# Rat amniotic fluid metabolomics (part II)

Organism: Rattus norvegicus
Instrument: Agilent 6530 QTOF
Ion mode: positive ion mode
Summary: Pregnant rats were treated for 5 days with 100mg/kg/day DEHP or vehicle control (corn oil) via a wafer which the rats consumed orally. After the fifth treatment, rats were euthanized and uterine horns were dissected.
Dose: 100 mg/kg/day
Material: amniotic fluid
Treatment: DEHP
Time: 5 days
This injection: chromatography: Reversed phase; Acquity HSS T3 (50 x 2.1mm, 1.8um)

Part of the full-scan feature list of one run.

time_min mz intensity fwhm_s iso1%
23.11 269.227 4.5e3 3 -
23.11 340.234 3.8e3 3 -
23.11 249.192 3.1e3 3 -
23.11 221.151 2.4e3 6 -
23.11 211.934 2.2e3 44 -
23.11 313.243 2.1e3 4 -
23.12 436.341 1.1e4 8 34
23.12 181.110 7.1e3 3 -
23.12 357.229 2.5e3 4 -
23.12 359.764 2.0e3 3 -
23.12 369.349 1.9e3 6 -
23.13 326.236 1.2e4 2 43
23.13 156.985 3.0e3 24 -
23.13 187.121 2.6e3 2 -
23.14 314.236 7.5e3 3 -
23.14 373.241 3.9e3 4 -
23.14 317.245 3.0e3 2 -
23.15 169.101 3.0e3 6 -
23.16 224.607 2.8e3 4 -
23.17 127.956 6.8e3 6 -
23.17 421.255 5.5e3 4 -
23.18 369.233 1.1e4 4 24
23.18 334.308 9.5e3 3 -
23.18 427.250 9.0e3 4 21
23.18 691.455 6.8e3 4 44
23.18 312.326 6.3e3 3 -
23.18 465.370 6.0e3 3 32
23.18 391.215 5.8e3 4 -
23.18 355.252 5.5e3 4 -
23.18 630.483 4.9e3 2 -
23.18 162.117 4.5e3 5 -
23.18 327.220 3.7e3 3 -
23.18 380.297 3.1e3 5 -
23.18 681.424 2.9e3 3 -
23.18 411.247 2.9e3 3 -
23.18 501.389 2.8e3 6 -
23.18 391.340 2.6e3 5 -
23.18 440.186 2.6e3 3 -
23.18 448.276 2.4e3 4 -
23.18 567.420 2.0e3 4 -
23.18 626.469 1.9e3 2 -
23.18 203.143 6.2e3 5 29
23.18 647.454 6.1e3 4 35
23.18 390.334 4.9e3 3 -
23.18 434.212 4.9e3 3 38
23.18 380.224 4.6e3 4 -
23.18 444.255 4.3e3 4 -
23.18 501.381 2.5e3 6 -
23.18 343.741 2.4e3 4 -
23.18 398.246 2.4e3 4 -
23.18 429.285 2.4e3 3 -
23.18 368.317 2.0e3 3 -
23.19 463.324 5.8e3 2 -
23.19 169.987 5.4e3 37 -
23.19 127.980 5.1e3 6 -
23.19 211.607 4.3e3 5 -
23.19 631.396 2.3e3 2 -
23.20 883.766 2.9e3 8 -
23.20 214.986 2.6e3 47 -
23.20 441.274 2.3e3 3 -
23.21 307.110 2.0e3 3 -
23.22 583.753 5.5e3 3 -
23.22 311.111 4.5e3 2 -
23.22 192.117 4.1e3 2 -
23.22 306.097 4.1e3 4 -
23.22 283.110 3.1e3 3 -
23.22 409.327 3.0e3 4 -
23.22 635.248 2.7e3 4 44
23.22 307.105 2.3e3 5 -
23.23 299.141 8.5e3 3 19
23.23 342.124 6.9e3 4 42
23.23 315.136 6.6e3 3 29
23.23 678.531 6.5e3 4 -
23.23 660.561 6.0e3 3 52
23.23 285.125 5.6e3 4 -
23.23 321.122 4.9e3 4 -
23.23 867.373 4.1e3 3 56
23.23 614.773 3.3e3 3 -
23.23 659.271 3.3e3 4 38
23.23 631.275 3.1e3 3 -
23.23 679.525 2.9e3 4 -
23.23 680.528 2.8e3 4 -
23.23 494.225 2.7e3 3 -
23.23 623.221 2.6e3 4 -
23.23 724.588 2.5e3 3 72
23.23 337.105 2.5e3 8 -
23.23 369.143 2.4e3 2 -
23.23 683.241 2.2e3 4 -
23.23 329.151 2.2e3 3 -
23.23 707.329 7.2e3 4 45
23.23 759.629 6.7e3 3 52
23.23 721.310 6.0e3 4 41
23.23 413.170 5.2e3 4 -
23.23 412.266 5.1e3 4 -
23.23 777.603 4.3e3 2 -
23.23 681.683 3.7e3 3 47
23.23 511.296 3.3e3 2 -
23.23 960.549 3.0e3 3 -
23.23 510.789 2.6e3 3 -
23.23 479.770 2.4e3 3 76
23.23 767.573 2.3e3 3 -
23.23 769.571 2.2e3 2 -
23.23 190.645 2.1e3 5 -
23.24 440.269 8.4e3 4 -
23.24 525.982 4.6e3 3 90
23.24 344.350 4.6e3 3 -
23.24 419.287 3.8e3 4 -
23.24 438.271 2.3e3 3 -
23.24 253.628 2.2e3 4 -
23.24 398.258 2.0e3 4 -
23.25 369.383 1.1e4 4 31
23.25 376.300 6.2e3 6 39
23.25 399.259 5.4e3 4 39
23.25 240.628 3.1e3 3 -
23.25 349.244 2.9e3 4 -
23.26 401.333 2.8e3 4 -
23.26 191.021 1.9e3 7 -
23.27 200.134 2.8e3 18 -
23.27 582.401 2.2e3 6 53
23.28 146.957 2.8e3 12 -
23.28 161.972 2.2e3 5 -
23.28 345.280 1.0e4 3 31
23.28 127.982 5.4e3 5 -
23.28 383.241 2.0e3 3 -
23.29 454.337 2.2e3 36 -
23.30 185.989 6.6e3 106 -
23.30 128.983 2.2e3 7 -
23.31 97.973 2.0e3 10 -
23.32 642.419 4.1e3 3 61
23.32 664.438 2.5e3 4 -
23.32 112.007 2.4e3 87 -
23.33 196.135 1.0e4 2 30
23.33 290.237 9.7e3 2 -
23.33 598.397 6.4e3 4 59
23.33 220.647 5.1e3 16 -
23.33 620.411 4.6e3 3 66
23.33 310.751 3.7e3 2 -
23.33 336.223 3.5e3 31 -
23.33 322.703 2.9e3 3 -
23.33 255.944 2.1e3 33 -
23.33 271.261 2.1e3 3 -
23.33 501.363 2.0e3 6 -
23.33 576.383 6.6e3 3 64
23.33 221.147 2.7e3 14 -
23.33 240.162 2.0e3 6 -
23.34 585.357 2.7e3 3 79
23.34 356.243 2.2e3 4 62
23.35 532.358 8.7e3 3 58
23.35 554.371 8.1e3 3 62
23.35 411.322 5.1e3 4 32
23.35 376.351 2.5e3 3 -
23.35 555.379 1.9e3 2 -
23.36 563.342 3.8e3 4 46
23.36 200.631 2.3e3 3 -
23.37 510.346 7.8e3 3 56
23.37 323.229 4.1e3 15 -
23.37 541.336 3.8e3 3 -
23.37 309.209 2.6e3 13 -
23.37 563.353 2.4e3 6 -
23.37 337.240 2.3e3 9 -
23.37 371.294 2.1e3 3 -
23.37 200.634 1.9e3 4 -
23.38 488.333 6.6e3 3 -
23.38 393.283 5.4e3 2 -
23.38 423.254 3.7e3 4 -
23.38 205.123 3.6e3 3 -
23.38 519.321 3.0e3 2 55
23.38 117.956 2.5e3 39 -
23.38 191.021 1.9e3 21 -
23.38 466.348 4.9e3 3 28
23.38 187.983 4.6e3 105 -
23.38 395.224 2.9e3 19 -
23.38 466.821 2.5e3 3 -
23.38 497.309 2.4e3 2 -
23.38 597.393 2.2e3 8 -
23.38 425.264 2.2e3 3 -
23.38 168.016 2.0e3 31 -
23.38 419.322 2.0e3 8 -
23.39 146.960 2.9e3 14 -
23.39 444.308 2.8e3 3 70
23.39 305.019 2.6e3 25 -
23.39 865.626 2.0e3 4 51
23.39 157.082 1.9e3 2 -
23.40 571.398 3.7e3 4 42
23.40 309.214 2.6e3 7 -
23.40 821.601 2.1e3 3 56
23.40 419.313 2.0e3 6 -
23.42 777.572 2.7e3 3 43
23.42 128.981 2.5e3 11 -
23.43 611.409 6.7e3 3 42
23.43 316.254 6.6e3 3 42
23.43 733.545 2.7e3 4 -
23.43 689.518 2.7e3 3 31
23.43 319.255 2.1e3 2 -
23.43 501.357 4.9e3 4 44
23.43 97.970 2.2e3 24 -
23.44 142.031 2.0e3 3 -
23.45 347.294 7.4e3 3 -
23.45 156.986 3.3e3 48 -
23.45 601.465 2.4e3 3 -
23.45 423.256 2.3e3 9 -
23.45 645.495 2.3e3 3 38
23.46 127.980 6.0e3 4 -
23.47 557.439 2.1e3 4 -
23.48 473.359 6.0e3 4 28
23.48 146.958 3.3e3 69 -
23.48 513.413 2.6e3 3 -
23.48 433.334 2.2e3 5 -
23.48 337.237 2.1e3 6 -
23.49 633.354 1.1e4 4 72
23.49 185.109 5.8e3 13 -
23.49 139.987 5.1e3 105 -
23.49 381.331 3.5e3 4 -
23.49 425.357 2.9e3 3 -
23.50 127.956 8.9e3 4 -
23.50 950.729 2.8e3 29 57
23.50 435.223 1.9e3 3 73
23.51 112.987 3.2e3 49 -
23.52 421.333 3.6e3 13 -
23.52 739.539 3.2e3 4 -
23.52 158.997 2.7e3 39 -
23.52 318.939 1.9e3 3 -
23.53 717.555 6.3e3 4 49
23.53 380.744 2.7e3 4 -
23.53 142.030 2.3e3 4 -
23.53 170.993 1.9e3 16 -
23.53 455.320 3.6e3 9 -
23.53 304.261 3.2e3 44 -
23.53 445.367 2.4e3 3 -
23.56 425.340 8.7e3 3 34
23.56 167.064 6.1e3 24 12
23.58 453.334 6.2e3 49 -
23.58 701.689 2.6e3 3 -
23.58 424.318 2.4e3 2 -
23.58 128.978 2.2e3 8 -
23.58 210.168 3.8e3 4 37
23.58 531.818 3.3e3 4 71
23.58 100.962 2.6e3 39 -
23.58 451.286 2.3e3 3 -
23.58 103.962 2.2e3 95 -
23.58 720.543 2.0e3 2 -
23.59 351.255 4.2e3 4 -
23.60 675.545 7.3e3 4 45
23.61 697.528 4.1e3 4 -
23.62 272.948 3.2e3 8 -
23.62 168.016 2.4e3 18 -
23.62 304.946 2.1e3 4 -
23.62 290.934 2.1e3 6 -
23.63 395.291 4.3e3 3 -
23.63 64.016 3.5e3 29 -
23.63 205.988 2.5e3 40 -
23.63 373.308 2.3e3 3 -
23.63 178.950 2.3e3 67 -
23.63 133.971 2.0e3 10 -
23.63 366.373 6.5e3 3 -
23.63 907.772 4.9e3 39 -
23.63 393.752 3.7e3 6 51
23.63 202.664 2.4e3 3 -
23.63 367.371 2.3e3 3 -
23.63 210.010 2.0e3 25 -
23.64 437.361 3.0e3 5 34
23.64 309.213 2.5e3 8 -
23.66 127.957 9.0e3 4 -
23.66 229.944 2.7e3 49 -
23.66 395.226 2.6e3 14 -
23.66 517.375 2.2e3 4 -
23.66 136.062 2.2e3 8 -
23.66 605.425 2.1e3 2 -
23.66 561.397 2.0e3 4 -
23.67 358.732 8.2e3 4 43
23.67 147.954 5.6e3 105 -
23.67 144.976 5.2e3 16 -
23.67 678.504 4.4e3 4 45
23.67 700.487 4.0e3 4 -
23.67 949.725 3.5e3 40 -
23.67 323.710 2.1e3 4 -
23.68 611.407 5.0e3 4 51
23.68 908.775 3.1e3 39 -
23.68 385.307 3.0e3 4 32
23.69 158.995 2.4e3 10 -
23.70 884.605 4.9e3 4 57
23.70 450.790 4.8e3 4 -
23.70 419.268 2.3e3 3 -
23.70 142.031 2.2e3 6 -
23.70 720.531 2.0e3 3 92
23.71 379.246 7.3e3 4 38
23.71 412.234 5.2e3 4 42
23.71 418.760 3.8e3 4 -
23.71 785.512 3.3e3 4 67
23.71 820.549 2.9e3 3 52
23.71 451.297 2.9e3 4 -
23.71 380.246 2.7e3 4 -
23.71 791.530 2.6e3 4 44
23.71 798.564 2.1e3 4 -
23.72 161.972 3.0e3 24 -
23.73 135.927 4.8e3 75 -
23.73 202.997 2.0e3 23 -
23.73 884.757 1.9e3 5 -
23.74 309.209 3.0e3 23 -
23.74 406.760 2.9e3 4 -
23.74 318.943 2.1e3 17 35
23.74 136.064 2.0e3 25 -
23.77 304.942 2.6e3 18 -
23.77 925.727 2.5e3 39 -
23.77 897.730 2.0e3 28 65
23.77 635.454 1.9e3 4 -
23.78 371.740 9.5e3 5 38
23.78 176.953 8.2e3 102 -
23.78 98.962 6.0e3 105 -
23.78 127.982 5.6e3 5 -
23.78 726.505 4.9e3 4 -
23.78 704.526 4.2e3 6 49
23.78 727.534 3.4e3 4 50
23.78 155.128 2.3e3 37 -
23.78 117.956 2.0e3 15 -
23.78 272.945 3.1e3 22 -
23.80 364.256 6.5e3 5 42
23.80 741.554 4.2e3 4 47
23.80 449.368 3.9e3 6 -
23.80 421.240 3.3e3 4 45
23.80 408.760 2.2e3 4 -
23.80 157.084 2.0e3 35 -
23.81 719.571 9.5e3 4 45
23.81 689.559 3.2e3 4 50
23.81 408.755 2.3e3 4 60
23.81 485.347 2.2e3 5 -
23.82 263.682 8.0e3 4 37
23.82 243.168 6.1e3 3 -
23.82 531.336 4.1e3 3 -
23.82 158.998 2.1e3 5 -
23.83 383.262 2.1e3 4 -
23.83 234.164 1.9e3 3 -
23.83 169.124 7.6e3 4 -
23.83 210.151 4.1e3 3 -
23.83 318.267 2.7e3 3 -
23.83 336.223 2.6e3 18 -
23.84 569.384 5.3e3 4 39
23.84 142.032 2.0e3 4 -
23.85 396.747 7.6e3 4 57
23.85 647.374 2.8e3 4 64
23.85 425.342 2.4e3 4 -
23.86 754.541 5.6e3 5 -
23.87 776.525 4.2e3 4 -
23.87 423.344 2.2e3 6 -
23.87 784.527 2.2e3 4 -
23.88 700.576 5.2e3 4 50
23.88 365.739 2.2e3 4 -
23.88 371.756 2.0e3 3 -
23.89 730.540 6.1e3 5 43
23.89 502.217 2.6e3 21 -
23.90 384.747 8.7e3 6 54
23.90 169.985 6.4e3 73 -
23.90 365.317 5.5e3 4 33
23.90 752.524 5.4e3 5 53
23.90 363.305 4.8e3 4 -
23.90 286.930 2.1e3 34 -
23.91 133.930 6.7e3 88 -
23.91 382.322 6.1e3 4 -
23.91 927.740 5.0e3 30 -
23.91 421.755 2.6e3 7 65
23.91 381.314 2.4e3 3 -
23.91 128.980 2.2e3 4 -
23.92 395.251 4.1e3 2 -
23.92 772.546 3.5e3 4 54
23.92 750.564 3.4e3 4 51
23.92 826.540 1.9e3 8 75
23.93 394.759 6.5e3 4 16
23.93 295.197 2.8e3 8 -
23.93 899.718 2.2e3 25 67
23.93 377.265 2.0e3 3 -
23.94 158.996 2.6e3 44 -
23.94 304.940 2.3e3 5 -
23.94 318.945 2.1e3 8 -
23.94 127.956 8.8e3 10 -
23.94 188.978 6.5e3 104 -
23.94 127.979 6.1e3 6 -
23.94 851.708 3.6e3 10 -
23.94 929.754 2.8e3 39 -
23.94 214.985 2.7e3 60 -
23.94 901.723 2.7e3 30 -
23.95 853.723 2.3e3 27 -
23.96 174.957 1.1e4 104 -
23.96 272.946 3.3e3 9 -
23.96 305.018 2.8e3 38 -
23.96 128.975 2.1e3 7 -
23.96 191.022 2.0e3 16 -
23.97 485.360 3.3e3 5 39
23.97 928.743 3.3e3 32 -
23.97 470.364 2.4e3 5 -
23.97 117.959 2.1e3 10 -
23.97 808.570 2.0e3 6 -
23.97 395.235 2.0e3 4 -
23.98 780.549 7.1e3 9 53
23.98 445.368 3.3e3 7 -
23.98 447.380 3.0e3 3 39
23.98 446.762 2.4e3 4 -
23.98 884.769 2.0e3 17 -
23.99 558.486 3.7e3 3 -
23.99 748.570 2.9e3 4 -
23.99 397.756 5.1e3 8 22
